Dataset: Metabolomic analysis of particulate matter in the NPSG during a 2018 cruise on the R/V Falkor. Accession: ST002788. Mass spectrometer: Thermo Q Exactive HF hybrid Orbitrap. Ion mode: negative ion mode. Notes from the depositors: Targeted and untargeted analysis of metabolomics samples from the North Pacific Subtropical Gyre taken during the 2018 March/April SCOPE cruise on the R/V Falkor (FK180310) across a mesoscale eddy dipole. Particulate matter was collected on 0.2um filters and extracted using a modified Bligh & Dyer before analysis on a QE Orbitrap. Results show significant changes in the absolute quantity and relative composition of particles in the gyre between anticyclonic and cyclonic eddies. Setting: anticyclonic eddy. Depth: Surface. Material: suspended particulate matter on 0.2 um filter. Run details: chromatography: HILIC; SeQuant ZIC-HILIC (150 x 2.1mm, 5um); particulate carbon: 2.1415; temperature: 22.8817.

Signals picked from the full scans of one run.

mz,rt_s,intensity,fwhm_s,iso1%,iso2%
189.942,1254,1.1e6,106,-,-
83.024,1255,5.0e6,4,-,-
65.013,1255,1.6e6,4,-,-
92.024,1255,1.6e6,4,-,-
122.035,1255,1.1e6,4,-,-
82.040,1255,8.0e5,18,-,-
312.915,1256,7.5e6,88,-,-
335.900,1256,3.2e6,95,-,-
336.901,1256,1.8e6,90,-,-
442.867,1256,1.0e6,66,-,-
60.967,1256,7.5e5,12,-,-
367.882,1257,5.1e7,76,-,-
268.925,1257,3.5e7,98,-,-
506.833,1257,2.8e7,82,-,-
206.950,1257,6.6e6,99,-,-
484.851,1257,4.5e6,81,-,-
202.952,1257,4.3e6,95,-,-
402.884,1257,2.1e6,79,-,-
230.947,1257,8.2e5,39,-,-
348.388,1258,4.7e6,73,61,-
61.001,1258,1.2e6,28,-,-
621.817,1258,8.5e5,7,-,-
526.828,1259,4.5e6,61,-,-
560.317,1259,2.4e6,44,67,-
732.093,1259,2.3e6,33,-,-
296.908,1259,1.5e6,97,-,-
508.836,1259,9.1e5,49,-,-
106.040,1259,8.8e6,17,-,-
140.977,1259,6.8e6,76,-,-
148.051,1259,8.7e5,5,-,-
295.405,1260,1.6e6,68,-,-
256.927,1261,3.7e6,94,-,-
362.892,1261,2.8e6,83,-,-
378.886,1261,1.3e6,79,-,-
128.979,1261,8.5e5,63,-,-
824.726,1262,2.0e7,56,-,-
546.825,1262,1.5e7,76,-,-
368.384,1262,4.5e6,73,-,-
802.740,1262,2.5e6,33,-,-
696.775,1262,2.2e6,41,-,-
772.246,1262,1.5e6,45,15,-
580.312,1262,1.5e6,53,-,-
813.733,1262,1.1e6,46,-,-
838.057,1262,1.1e6,33,-,-
480.853,1262,1.1e6,66,-,-
356.904,1262,1.0e6,72,-,-
826.732,1262,1.0e6,51,-,-
655.289,1262,8.9e5,51,-,-
400.868,1263,1.2e8,90,-,-
347.886,1263,5.0e7,75,-,-
760.751,1263,2.0e6,34,-,-
758.752,1263,1.2e6,39,-,-
296.919,1264,3.4e6,90,-,-
612.797,1265,3.9e7,65,9,-
718.762,1265,1.6e7,54,-,-
665.780,1265,1.5e7,49,13,-
685.776,1265,1.2e7,48,12,-
632.793,1265,1.1e7,49,10,-
738.758,1265,8.7e6,48,11,-
314.900,1265,5.9e6,81,-,-
401.370,1265,5.2e6,67,-,-
190.954,1265,3.6e6,98,-,-
652.790,1265,2.8e6,63,-,-
754.083,1265,2.4e6,40,-,-
767.415,1265,2.3e6,33,-,-
707.769,1265,2.1e6,57,-,-
825.730,1265,2.1e6,49,-,-
877.708,1265,1.8e6,34,-,-
772.745,1265,1.7e6,38,-,-
739.260,1265,1.7e6,41,58,-
643.797,1265,1.3e6,50,-,-
580.813,1265,1.0e6,36,-,-
860.047,1265,9.6e5,12,-,-
661.450,1265,9.2e5,4,-,-
727.755,1265,9.0e5,11,-,-
145.051,1265,8.8e5,11,-,-
864.718,1265,8.3e5,33,-,-
674.800,1265,7.6e5,26,-,-
767.748,1265,7.4e5,18,-,-
754.418,1265,7.3e5,10,76,-
613.299,1266,3.0e6,41,113,-
749.762,1266,1.4e6,33,-,-
780.741,1266,7.6e5,12,-,-
60.983,1267,1.1e6,22,-,-
168.972,1267,7.9e5,48,-,-
420.864,1267,7.6e5,51,-,-
601.804,1268,3.0e6,66,-,-
245.958,1268,9.8e5,37,-,-
719.097,1268,8.9e5,31,-,-
453.851,1269,6.5e6,61,-,-
507.836,1270,1.8e6,66,-,-
547.829,1270,1.1e6,61,-,-
769.771,1270,6.7e5,24,-,-
873.379,1271,1.1e6,4,-,-
82.029,1271,7.4e5,15,-,-
271.938,1273,4.1e6,36,-,-
311.931,1274,4.1e6,34,-,-
377.902,1274,3.1e6,31,-,-
368.884,1274,2.9e6,66,-,-
483.867,1274,1.2e6,26,-,-
